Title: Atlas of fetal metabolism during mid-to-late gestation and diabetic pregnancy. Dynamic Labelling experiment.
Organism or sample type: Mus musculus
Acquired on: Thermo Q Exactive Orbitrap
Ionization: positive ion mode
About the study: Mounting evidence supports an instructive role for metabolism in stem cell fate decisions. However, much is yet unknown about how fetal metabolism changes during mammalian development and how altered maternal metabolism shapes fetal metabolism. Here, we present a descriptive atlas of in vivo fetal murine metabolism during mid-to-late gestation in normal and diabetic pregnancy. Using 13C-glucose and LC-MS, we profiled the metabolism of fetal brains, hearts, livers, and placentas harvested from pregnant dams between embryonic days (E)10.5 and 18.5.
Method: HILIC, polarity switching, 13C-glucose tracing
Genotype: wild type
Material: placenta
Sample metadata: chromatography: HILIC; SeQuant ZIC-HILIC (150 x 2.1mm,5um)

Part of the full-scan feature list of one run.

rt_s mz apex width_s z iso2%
669 920.3896 6.6e3 31 - -
669 292.8749 5.0e3 44 - -
669 244.8695 3.3e3 14 - -
672 920.5326 7.6e3 24 - -
672 920.8190 7.2e3 31 - -
672 115.1229 4.8e3 116 - -
672 246.9208 4.1e3 113 - -
672 101.0792 2.8e3 52 - -
672 87.0444 2.6e3 55 - -
676 301.1511 2.6e4 21 - -
676 459.6152 1.6e4 14 - -
676 250.0372 1.4e4 24 - -
676 920.6761 9.6e3 24 - -
676 444.2685 7.4e3 27 - -
676 163.1072 6.9e3 38 - -
676 160.9010 6.0e3 161 - -
676 332.8673 5.4e3 106 - -
679 177.0605 1.2e4 20 - -
679 213.1199 9.6e3 13 - -
679 122.0267 7.0e3 31 - -
679 217.0529 6.6e3 24 - -
679 140.0369 6.1e3 27 - -
679 162.9065 2.4e3 17 - -
682 115.0865 7.1e4 27 1 -
682 405.0078 2.2e4 14 - -
682 499.0779 1.8e4 17 - -
682 279.6851 1.8e4 27 2 -
682 155.0786 1.6e4 24 - -
682 598.0653 7.8e3 14 - -
682 603.0210 7.6e3 14 - -
682 70.0656 5.8e3 48 - -
682 113.1184 2.7e3 24 - -
686 545.9777 2.5e4 21 - -
686 567.9594 1.6e4 17 - -
686 116.1069 1.2e4 34 - -
686 589.9415 1.0e4 17 - -
686 203.1751 3.6e3 17 - -
686 212.1638 3.4e3 21 - -
686 97.0762 3.3e3 21 - -
686 156.0417 3.2e3 31 - -
686 130.1224 3.0e3 52 - -
689 145.1332 1.1e4 24 - -
689 112.1088 1.0e4 48 - -
689 239.1129 7.5e3 27 - -
689 209.0592 3.2e3 110 - -
689 617.8200 2.8e3 14 - -
693 341.0019 1.5e4 14 - -
693 112.1083 1.2e4 99 - -
696 264.8882 6.8e3 113 - -
696 621.4399 3.1e3 41 - -
696 151.0862 2.8e3 41 - -
700 288.2270 1.1e4 21 - -
700 84.0811 6.4e3 113 - -
700 240.1697 4.1e3 86 - -
700 621.3150 3.8e3 65 - -
700 215.1019 3.4e3 38 - -
700 193.1581 3.4e3 99 - -
700 204.0860 3.1e3 83 - -
700 225.1225 3.1e3 106 - -
700 193.0014 3.0e3 69 - -
700 111.0918 2.9e3 79 - -
700 245.1486 2.3e3 38 - -
703 130.0860 7.2e4 21 - -
703 189.1521 1.5e4 14 - -
703 144.1379 1.2e4 24 - -
703 242.9064 1.1e4 120 - -
703 175.1436 9.9e3 21 - -
703 290.8829 7.8e3 113 - -
703 380.8730 7.4e3 79 - -
703 184.9193 6.4e3 116 - -
703 362.0216 6.2e3 113 - -
703 220.1321 6.0e3 635 - -
703 189.1481 5.8e3 17 - -
703 116.0980 5.5e3 24 - -
703 146.9252 5.4e3 167 - -
703 356.8543 4.2e3 93 - -
703 130.9574 3.8e3 72 - -
703 326.8799 3.6e3 86 - -
703 97.0398 3.5e3 107 - -
703 208.9382 3.2e3 45 - -
703 195.1374 3.1e3 17 - -
703 171.1005 2.9e3 45 - -
703 139.0862 2.7e3 34 - -
703 138.0658 2.6e3 38 - -
703 113.0960 2.5e3 38 - -
707 144.9270 7.1e4 126 - -
707 234.9169 5.8e4 116 - -
707 274.9092 3.5e4 113 - -
707 190.1564 1.7e4 17 - -
707 340.8807 1.7e4 106 - -
707 266.9136 1.0e4 126 - -
707 304.8982 8.7e3 126 - -
707 233.1485 7.2e3 14 - -
707 344.8905 5.1e3 113 - -
707 278.9020 4.9e3 103 - -
707 621.5667 4.3e3 27 - -
707 230.9156 3.7e3 48 - -
707 304.8803 3.5e3 62 - -
707 400.8549 3.5e3 48 - -
707 400.8836 3.4e3 48 - -
